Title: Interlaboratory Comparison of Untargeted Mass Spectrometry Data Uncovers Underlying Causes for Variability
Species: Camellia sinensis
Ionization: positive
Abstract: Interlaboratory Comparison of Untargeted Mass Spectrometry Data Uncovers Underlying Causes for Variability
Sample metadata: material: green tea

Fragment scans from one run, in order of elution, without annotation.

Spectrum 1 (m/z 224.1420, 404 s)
| m/z | Height |
| :--- | :--- |
| 165.0558 | 999 |
| 93.0705 | 271 |
| 121.0658 | 227 |
| 166.0582 | 106 |
| 79.0547 | 101 |
| 101.9497 | 84 |
| 91.0526 | 48 |
| 58.0654 | 38 |
| 122.0652 | 35 |
| 100.1148 | 34 |
| 119.0492 | 32 |
| 182.9636 | 31 |
| 138.9714 | 28 |
| 60.0809 | 24 |
| 142.9741 | 23 |
| 137.9649 | 22 |
| 143.1162 | 20 |

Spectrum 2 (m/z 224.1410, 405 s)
| m/z | Height |
| :--- | :--- |
| 165.0556 | 999 |
| 93.0705 | 363 |
| 121.0662 | 285 |
| 101.9504 | 118 |
| 166.0576 | 97 |
| 119.0507 | 90 |
| 79.0546 | 76 |
| 100.1146 | 65 |
| 102.9265 | 49 |
| 58.0652 | 49 |
| 138.9682 | 34 |
| 137.9641 | 32 |
| 83.0861 | 30 |
| 141.9350 | 27 |
| 140.9241 | 26 |
| 182.9628 | 24 |
| 77.0407 | 23 |
| 95.0867 | 22 |

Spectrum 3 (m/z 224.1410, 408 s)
| m/z | Height |
| :--- | :--- |
| 165.0560 | 999 |
| 93.0708 | 442 |
| 121.0657 | 252 |
| 101.9513 | 93 |
| 58.0650 | 66 |
| 79.0552 | 65 |
| 60.0813 | 65 |
| 166.0552 | 55 |
| 100.1121 | 54 |
| 102.9275 | 46 |
| 119.0459 | 41 |
| 122.0715 | 38 |
| 143.1223 | 35 |
| 182.9616 | 33 |
| 138.9738 | 31 |
| 114.9469 | 30 |
| 141.9288 | 30 |
| 94.0715 | 28 |

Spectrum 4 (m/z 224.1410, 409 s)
| m/z | Height |
| :--- | :--- |
| 165.0552 | 999 |
| 93.0711 | 375 |
| 121.0663 | 328 |
| 166.0586 | 148 |
| 101.9499 | 129 |
| 79.0561 | 128 |
| 119.0494 | 57 |
| 94.0728 | 52 |
| 100.1132 | 44 |
| 137.9644 | 42 |
| 102.9261 | 38 |
| 122.0693 | 37 |
| 58.0650 | 35 |
| 91.0544 | 33 |
| 182.9646 | 32 |
| 99.9701 | 28 |
| 83.0848 | 26 |
| 141.9332 | 26 |

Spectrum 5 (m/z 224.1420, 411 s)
| m/z | Height |
| :--- | :--- |
| 165.0555 | 999 |
| 93.0708 | 436 |
| 121.0655 | 295 |
| 166.0592 | 138 |
| 101.9495 | 59 |
| 119.0502 | 56 |
| 79.0585 | 52 |
| 100.1120 | 51 |
| 137.9638 | 39 |
| 91.0542 | 39 |
| 60.0805 | 39 |
| 102.9271 | 37 |
| 122.0681 | 32 |
| 94.0744 | 30 |
| 58.0654 | 29 |
| 99.9704 | 29 |
| 79.0505 | 24 |
| 182.9673 | 24 |

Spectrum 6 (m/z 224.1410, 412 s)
| m/z | Height |
| :--- | :--- |
| 165.0557 | 999 |
| 121.0650 | 346 |
| 93.0698 | 252 |
| 166.0589 | 118 |
| 100.1130 | 79 |
| 101.9503 | 72 |
| 79.0564 | 56 |
| 94.0730 | 48 |
| 99.9698 | 44 |
| 137.9638 | 38 |
| 60.0812 | 35 |
| 58.0651 | 33 |
| 119.0429 | 26 |
| 143.1195 | 25 |
| 167.0599 | 24 |
| 102.9269 | 23 |
| 119.0542 | 21 |

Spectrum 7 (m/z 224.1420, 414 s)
| m/z | Height |
| :--- | :--- |
| 165.0556 | 999 |
| 93.0705 | 367 |
| 121.0654 | 261 |
| 101.9494 | 101 |
| 166.0577 | 92 |
| 79.0541 | 88 |
| 100.1142 | 61 |
| 138.9726 | 48 |
| 122.0702 | 45 |
| 182.9613 | 43 |
| 94.0729 | 37 |
| 91.0563 | 31 |
| 102.9261 | 25 |
| 141.9345 | 25 |
| 60.0802 | 22 |

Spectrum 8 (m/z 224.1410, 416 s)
| m/z | Height |
| :--- | :--- |
| 165.0552 | 999 |
| 121.0657 | 301 |
| 93.0716 | 257 |
| 101.9515 | 81 |
| 79.0550 | 81 |
| 100.1136 | 80 |
| 207.0320 | 75 |
| 166.0589 | 74 |
| 119.0537 | 56 |
| 58.0656 | 51 |
| 143.1215 | 36 |
| 99.9702 | 35 |
| 143.9605 | 34 |
| 91.0560 | 27 |
| 122.0692 | 26 |
| 137.9662 | 25 |
| 120.0561 | 23 |
| 102.9233 | 22 |

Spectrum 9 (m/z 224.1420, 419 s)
| m/z | Height |
| :--- | :--- |
| 165.0555 | 999 |
| 93.0703 | 280 |
| 121.0647 | 230 |
| 101.9498 | 122 |
| 166.0596 | 98 |
| 207.0310 | 78 |
| 119.0508 | 70 |
| 79.0548 | 61 |
| 99.9686 | 49 |
| 138.9693 | 40 |
| 100.1114 | 36 |
| 91.0523 | 35 |
| 102.9264 | 33 |
| 182.9581 | 31 |
| 137.9667 | 30 |
| 143.9570 | 26 |
| 143.1176 | 25 |
| 167.0618 | 24 |

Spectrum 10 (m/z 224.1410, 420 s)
| m/z | Height |
| :--- | :--- |
| 165.0549 | 999 |
| 121.0660 | 264 |
| 93.0706 | 258 |
| 101.9492 | 113 |
| 166.0594 | 89 |
| 100.1125 | 77 |
| 99.9701 | 61 |
| 79.0554 | 60 |
| 138.9684 | 53 |
| 119.0512 | 48 |
| 102.9259 | 40 |
| 122.0694 | 39 |
| 137.9664 | 39 |
| 142.9764 | 38 |
| 182.9654 | 36 |
| 83.0877 | 26 |
| 94.0733 | 25 |
| 143.1246 | 22 |

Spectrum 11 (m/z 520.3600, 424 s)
| m/z | Height |
| :--- | :--- |
| 184.0737 | 999 |
| 104.1079 | 662 |
| 502.3293 | 260 |
| 503.3351 | 68 |
| 185.0775 | 54 |
| 258.1116 | 43 |
| 105.1105 | 39 |

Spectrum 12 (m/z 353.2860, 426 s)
| m/z | Height |
| :--- | :--- |
| 261.2206 | 999 |
| 296.2974 | 503 |
| 135.1194 | 363 |
| 149.1331 | 329 |
| 187.1479 | 308 |
| 173.1306 | 297 |
| 335.2576 | 291 |
| 95.0872 | 290 |
| 133.1032 | 258 |
| 161.1291 | 254 |
| 119.0870 | 222 |
| 97.1027 | 199 |
| 214.9425 | 199 |
| 121.1042 | 197 |
| 142.9396 | 194 |
| 243.2104 | 190 |
| 147.1154 | 185 |
| 263.2309 | 183 |

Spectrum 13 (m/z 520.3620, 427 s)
| m/z | Height |
| :--- | :--- |
| 184.0737 | 999 |
| 104.1080 | 609 |
| 502.3269 | 275 |
| 503.3343 | 84 |
| 185.0784 | 61 |
| 105.1101 | 46 |
| 337.2790 | 23 |
| 86.0979 | 23 |

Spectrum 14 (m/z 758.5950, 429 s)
| m/z | Height |
| :--- | :--- |
| 184.0739 | 999 |
| 185.0781 | 63 |

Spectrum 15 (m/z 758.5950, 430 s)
| m/z | Height |
| :--- | :--- |
| 184.0741 | 999 |
| 185.0774 | 61 |

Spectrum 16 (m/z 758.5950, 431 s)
| m/z | Height |
| :--- | :--- |
| 184.0741 | 999 |
| 185.0774 | 43 |

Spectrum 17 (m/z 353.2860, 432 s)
| m/z | Height |
| :--- | :--- |
| 261.2215 | 999 |
| 262.2246 | 206 |
| 243.2114 | 195 |
| 95.0863 | 115 |
| 149.1327 | 113 |
| 173.1331 | 106 |
| 135.1180 | 106 |
| 109.1020 | 93 |
| 123.1173 | 82 |
| 163.1490 | 81 |
| 121.1013 | 81 |
| 81.0701 | 69 |
| 335.2582 | 68 |
| 159.1180 | 65 |
| 147.1170 | 64 |
| 187.1483 | 57 |
| 161.1334 | 57 |
| 145.1016 | 54 |

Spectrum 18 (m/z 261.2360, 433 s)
| m/z | Height |
| :--- | :--- |
| 136.9329 | 999 |
| 243.2094 | 748 |
| 135.1169 | 703 |
| 149.1333 | 509 |
| 121.1015 | 468 |
| 107.0871 | 442 |
| 93.0699 | 316 |
| 95.0860 | 287 |
| 161.1318 | 269 |
| 163.1481 | 246 |
| 133.1007 | 229 |
| 187.1475 | 220 |
| 131.0873 | 197 |
| 109.1032 | 196 |
| 147.1181 | 192 |
| 119.0858 | 185 |
| 81.0700 | 177 |
| 159.1146 | 171 |

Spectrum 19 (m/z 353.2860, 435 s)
| m/z | Height |
| :--- | :--- |
| 315.1953 | 999 |
| 187.1090 | 904 |
| 261.2223 | 691 |
| 187.1183 | 363 |
| 262.2287 | 244 |
| 243.2129 | 207 |
| 109.1012 | 165 |
| 269.1818 | 134 |
| 135.1154 | 131 |
| 107.0878 | 119 |
| 296.2982 | 108 |
| 188.1164 | 108 |
| 269.1976 | 107 |
| 95.0872 | 90 |
| 159.1204 | 87 |
| 177.1626 | 86 |
| 227.1428 | 85 |
| 270.1917 | 77 |

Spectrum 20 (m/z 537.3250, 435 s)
| m/z | Height |
| :--- | :--- |
| 455.0604 | 999 |
| 343.1326 | 595 |
| 532.2620 | 171 |
| 457.0757 | 161 |
| 245.1463 | 152 |
| 340.0536 | 147 |
| 474.0783 | 147 |
| 131.0487 | 140 |
| 133.0827 | 136 |
| 432.2805 | 126 |
| 522.7162 | 113 |
| 330.0049 | 106 |
| 309.1180 | 103 |
| 361.0835 | 103 |
| 401.2062 | 101 |
| 457.0485 | 100 |
| 189.1598 | 99 |
| 491.7956 | 99 |

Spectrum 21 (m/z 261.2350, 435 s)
| m/z | Height |
| :--- | :--- |
| 136.9316 | 999 |
| 219.1723 | 166 |
| 164.9315 | 111 |
| 149.1323 | 103 |
| 177.9585 | 80 |
| 140.9249 | 80 |
| 95.0863 | 55 |
| 67.0577 | 46 |
| 135.1167 | 45 |
| 156.9404 | 40 |
| 223.9732 | 36 |
| 93.0703 | 36 |
| 147.1164 | 35 |
| 202.8449 | 34 |
| 138.9368 | 33 |
| 133.1047 | 32 |
| 138.9257 | 30 |
| 163.1506 | 29 |

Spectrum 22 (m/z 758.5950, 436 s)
| m/z | Height |
| :--- | :--- |
| 184.0740 | 999 |
| 185.0770 | 73 |

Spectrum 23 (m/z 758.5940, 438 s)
| m/z | Height |
| :--- | :--- |
| 184.0736 | 999 |
| 185.0770 | 63 |

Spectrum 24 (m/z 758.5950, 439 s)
| m/z | Height |
| :--- | :--- |
| 184.0739 | 999 |
| 185.0780 | 58 |

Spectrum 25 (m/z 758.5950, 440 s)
| m/z | Height |
| :--- | :--- |
| 184.0738 | 999 |
| 185.0773 | 89 |

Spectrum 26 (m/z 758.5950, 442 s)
| m/z | Height |
| :--- | :--- |
| 184.0739 | 999 |
| 185.0764 | 61 |

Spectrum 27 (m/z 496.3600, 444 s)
| m/z | Height |
| :--- | :--- |
| 184.0742 | 999 |
| 104.1077 | 591 |
| 478.3299 | 298 |
| 479.3292 | 89 |
| 185.0762 | 57 |
| 313.2724 | 44 |
| 105.1111 | 35 |

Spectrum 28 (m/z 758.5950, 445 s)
| m/z | Height |
| :--- | :--- |
| 184.0742 | 999 |
| 185.0771 | 68 |

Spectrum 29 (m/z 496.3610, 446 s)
| m/z | Height |
| :--- | :--- |
| 184.0740 | 999 |
| 104.1083 | 619 |
| 478.3289 | 275 |
| 479.3343 | 91 |
| 313.2664 | 64 |
| 185.0779 | 62 |
| 258.1108 | 32 |
| 86.0969 | 27 |
| 480.3414 | 26 |
| 419.2536 | 23 |
| 357.1478 | 22 |

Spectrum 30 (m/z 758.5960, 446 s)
| m/z | Height |
| :--- | :--- |
| 184.0736 | 999 |
| 185.0764 | 65 |

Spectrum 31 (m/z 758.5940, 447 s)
| m/z | Height |
| :--- | :--- |
| 184.0740 | 999 |
| 185.0768 | 76 |

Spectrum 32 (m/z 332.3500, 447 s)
| m/z | Height |
| :--- | :--- |
| 240.2686 | 999 |
| 252.8815 | 449 |
| 91.0540 | 384 |
| 241.2737 | 110 |
| 234.8705 | 77 |
| 249.8753 | 49 |

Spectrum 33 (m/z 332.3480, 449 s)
| m/z | Height |
| :--- | :--- |
| 240.2699 | 999 |
| 252.8805 | 574 |
| 91.0544 | 480 |
| 241.2699 | 137 |
| 234.8726 | 118 |
| 242.2737 | 50 |

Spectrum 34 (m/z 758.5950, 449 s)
| m/z | Height |
| :--- | :--- |
| 184.0740 | 999 |
| 185.0776 | 77 |

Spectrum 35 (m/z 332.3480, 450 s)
| m/z | Height |
| :--- | :--- |
| 240.2691 | 999 |
| 252.8812 | 754 |
| 91.0551 | 425 |
| 241.2728 | 294 |
| 234.8724 | 100 |

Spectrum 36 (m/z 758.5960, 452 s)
| m/z | Height |
| :--- | :--- |
| 184.0742 | 999 |
| 185.0773 | 50 |

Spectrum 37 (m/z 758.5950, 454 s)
| m/z | Height |
| :--- | :--- |
| 184.0742 | 999 |
| 185.0773 | 53 |

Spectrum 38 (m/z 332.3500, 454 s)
| m/z | Height |
| :--- | :--- |
| 240.2686 | 999 |
| 252.8829 | 819 |
| 91.0550 | 347 |
| 241.2733 | 134 |
| 234.8689 | 122 |
| 249.8741 | 65 |
| 58.0636 | 59 |
| 253.8822 | 43 |

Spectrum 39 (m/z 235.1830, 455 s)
| m/z | Height |
| :--- | :--- |
| 179.1069 | 999 |
| 195.9303 | 380 |
| 177.9200 | 140 |
| 180.1105 | 122 |
| 154.9038 | 106 |
| 195.0900 | 94 |
| 197.9263 | 82 |
| 57.0704 | 77 |
| 138.0671 | 72 |
| 179.9184 | 61 |
| 136.9293 | 60 |
| 172.9134 | 44 |

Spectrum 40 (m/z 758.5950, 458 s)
| m/z | Height |
| :--- | :--- |
| 184.0741 | 999 |
| 185.0780 | 51 |

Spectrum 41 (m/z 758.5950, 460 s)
| m/z | Height |
| :--- | :--- |
| 184.0739 | 999 |
| 185.0773 | 81 |

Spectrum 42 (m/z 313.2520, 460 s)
| m/z | Height |
| :--- | :--- |
| 234.9087 | 999 |
| 136.9330 | 545 |
| 297.1623 | 183 |
| 216.9015 | 148 |
| 157.0978 | 79 |
| 269.1333 | 78 |
| 198.1072 | 67 |
| 103.0522 | 59 |
| 187.1173 | 50 |
| 159.0772 | 48 |

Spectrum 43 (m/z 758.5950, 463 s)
| m/z | Height |
| :--- | :--- |
| 184.0739 | 999 |
| 185.0766 | 59 |

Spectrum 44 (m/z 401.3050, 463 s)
| m/z | Height |
| :--- | :--- |
| 283.2644 | 999 |
| 119.0527 | 153 |
| 250.0959 | 141 |
| 319.1920 | 108 |
| 201.1384 | 93 |
| 327.0799 | 87 |
| 359.2224 | 80 |
| 235.1381 | 79 |
| 239.2408 | 79 |
| 360.1754 | 74 |
| 155.0800 | 74 |
| 359.1419 | 72 |
| 382.2827 | 71 |
| 269.2212 | 70 |
| 118.0876 | 58 |
| 231.1409 | 58 |
| 297.3006 | 58 |
| 296.0460 | 56 |

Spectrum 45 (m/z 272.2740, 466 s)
| m/z | Height |
| :--- | :--- |
| 255.2301 | 999 |
| 62.0606 | 767 |
| 254.2487 | 359 |
| 211.2076 | 188 |
| 71.0844 | 175 |
| 256.2328 | 167 |
| 193.9087 | 140 |
| 85.1019 | 132 |
| 109.0993 | 105 |
| 95.0862 | 103 |
| 192.9325 | 91 |
| 85.0672 | 84 |
| 235.1682 | 77 |
| 147.1091 | 71 |
| 150.1263 | 66 |
| 238.2900 | 61 |
| 121.0920 | 59 |
| 136.9288 | 58 |

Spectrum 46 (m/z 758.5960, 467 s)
| m/z | Height |
| :--- | :--- |
| 184.0740 | 999 |
| 185.0779 | 68 |

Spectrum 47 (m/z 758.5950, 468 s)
| m/z | Height |
| :--- | :--- |
| 184.0741 | 999 |
| 185.0766 | 65 |

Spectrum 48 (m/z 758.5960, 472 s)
| m/z | Height |
| :--- | :--- |
| 184.0742 | 999 |
| 185.0780 | 55 |

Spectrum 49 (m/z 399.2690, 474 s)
| m/z | Height |
| :--- | :--- |
| 199.0733 | 999 |
| 299.1628 | 425 |
| 101.0959 | 216 |
| 83.0861 | 149 |
| 357.1499 | 125 |
| 143.0122 | 82 |
| 200.0775 | 70 |
| 300.1660 | 61 |
| 358.1536 | 49 |
| 57.0708 | 37 |
| 225.0869 | 36 |
| 283.2651 | 30 |
| 98.9844 | 30 |
| 359.1487 | 25 |
| 358.1407 | 23 |
| 129.0560 | 22 |
| 124.9996 | 22 |
| 243.1014 | 20 |

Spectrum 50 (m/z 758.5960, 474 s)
| m/z | Height |
| :--- | :--- |
| 184.0741 | 999 |
| 185.0765 | 63 |

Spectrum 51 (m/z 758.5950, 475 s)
| m/z | Height |
| :--- | :--- |
| 184.0740 | 999 |
| 185.0762 | 55 |

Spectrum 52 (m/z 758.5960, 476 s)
| m/z | Height |
| :--- | :--- |
| 184.0738 | 999 |
| 185.0769 | 53 |

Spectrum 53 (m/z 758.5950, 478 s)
| m/z | Height |
| :--- | :--- |
| 184.0738 | 999 |
| 185.0779 | 55 |

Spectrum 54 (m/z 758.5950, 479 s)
| m/z | Height |
| :--- | :--- |
| 184.0738 | 999 |
| 185.0770 | 59 |

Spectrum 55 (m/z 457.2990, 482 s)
| m/z | Height |
| :--- | :--- |
| 211.1338 | 999 |
| 129.0554 | 883 |
| 229.1433 | 845 |
| 111.0445 | 394 |
| 83.0859 | 262 |
| 339.1796 | 200 |
| 439.2684 | 188 |
| 212.1373 | 166 |
| 329.2324 | 144 |
| 147.0660 | 143 |
| 141.0931 | 132 |
| 230.1475 | 125 |
| 101.0606 | 120 |
| 193.1224 | 100 |
| 421.2601 | 78 |
| 357.1914 | 78 |
| 440.2706 | 76 |
| 311.2213 | 51 |

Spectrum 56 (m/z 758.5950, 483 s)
| m/z | Height |
| :--- | :--- |
| 184.0739 | 999 |
| 185.0776 | 53 |

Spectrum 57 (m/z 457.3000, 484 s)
| m/z | Height |
| :--- | :--- |
| 211.1350 | 999 |
| 129.0550 | 771 |
| 229.1447 | 639 |
| 111.0461 | 350 |
| 139.0384 | 260 |
| 83.0868 | 252 |
| 439.2765 | 189 |
| 212.1375 | 179 |
| 357.1922 | 144 |
| 339.1830 | 137 |
| 141.0927 | 131 |
| 337.2713 | 95 |
| 101.0572 | 95 |
| 193.1257 | 83 |
| 412.2806 | 66 |
| 130.0575 | 64 |
| 329.2284 | 57 |
| 421.2400 | 57 |

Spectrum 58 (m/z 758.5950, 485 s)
| m/z | Height |
| :--- | :--- |
| 184.0737 | 999 |
| 185.0772 | 61 |

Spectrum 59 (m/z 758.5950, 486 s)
| m/z | Height |
| :--- | :--- |
| 184.0737 | 999 |
| 185.0765 | 62 |

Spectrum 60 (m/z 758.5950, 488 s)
| m/z | Height |
| :--- | :--- |
| 184.0737 | 999 |
| 185.0773 | 57 |

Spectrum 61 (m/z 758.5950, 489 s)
| m/z | Height |
| :--- | :--- |
| 184.0738 | 999 |
| 185.0774 | 58 |

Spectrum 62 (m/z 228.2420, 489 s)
| m/z | Height |
| :--- | :--- |
| 88.0770 | 999 |
| 102.0915 | 438 |
| 116.1080 | 222 |
| 83.0864 | 208 |
| 74.0609 | 141 |
| 71.0857 | 117 |
| 125.0954 | 105 |
| 103.0976 | 91 |

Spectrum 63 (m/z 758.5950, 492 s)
| m/z | Height |
| :--- | :--- |
| 184.0741 | 999 |
| 185.0772 | 69 |

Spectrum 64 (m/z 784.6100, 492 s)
| m/z | Height |
| :--- | :--- |
| 184.0739 | 999 |
| 185.0774 | 53 |
| 607.4368 | 35 |
| 625.4382 | 25 |

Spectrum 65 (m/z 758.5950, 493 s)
| m/z | Height |
| :--- | :--- |
| 184.0738 | 999 |
| 185.0766 | 62 |

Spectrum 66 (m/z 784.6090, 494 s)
| m/z | Height |
| :--- | :--- |
| 184.0740 | 999 |
| 185.0779 | 62 |
| 607.4368 | 29 |

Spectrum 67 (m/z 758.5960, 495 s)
| m/z | Height |
| :--- | :--- |
| 184.0742 | 999 |
| 185.0779 | 54 |

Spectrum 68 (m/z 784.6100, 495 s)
| m/z | Height |
| :--- | :--- |
| 184.0738 | 999 |
| 185.0773 | 53 |

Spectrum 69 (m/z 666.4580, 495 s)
| m/z | Height |
| :--- | :--- |
| 184.0738 | 999 |
| 185.0773 | 50 |

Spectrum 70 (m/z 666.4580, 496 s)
| m/z | Height |
| :--- | :--- |
| 184.0737 | 999 |
| 185.0771 | 56 |
| 429.0849 | 31 |
| 133.0843 | 22 |

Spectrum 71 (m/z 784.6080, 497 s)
| m/z | Height |
| :--- | :--- |
| 184.0739 | 999 |
| 185.0760 | 48 |

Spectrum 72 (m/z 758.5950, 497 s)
| m/z | Height |
| :--- | :--- |
| 184.0739 | 999 |
| 185.0768 | 59 |

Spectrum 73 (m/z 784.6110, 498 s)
| m/z | Height |
| :--- | :--- |
| 184.0736 | 999 |
| 185.0771 | 65 |

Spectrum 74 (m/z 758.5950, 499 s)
| m/z | Height |
| :--- | :--- |
| 184.0737 | 999 |
| 185.0773 | 58 |
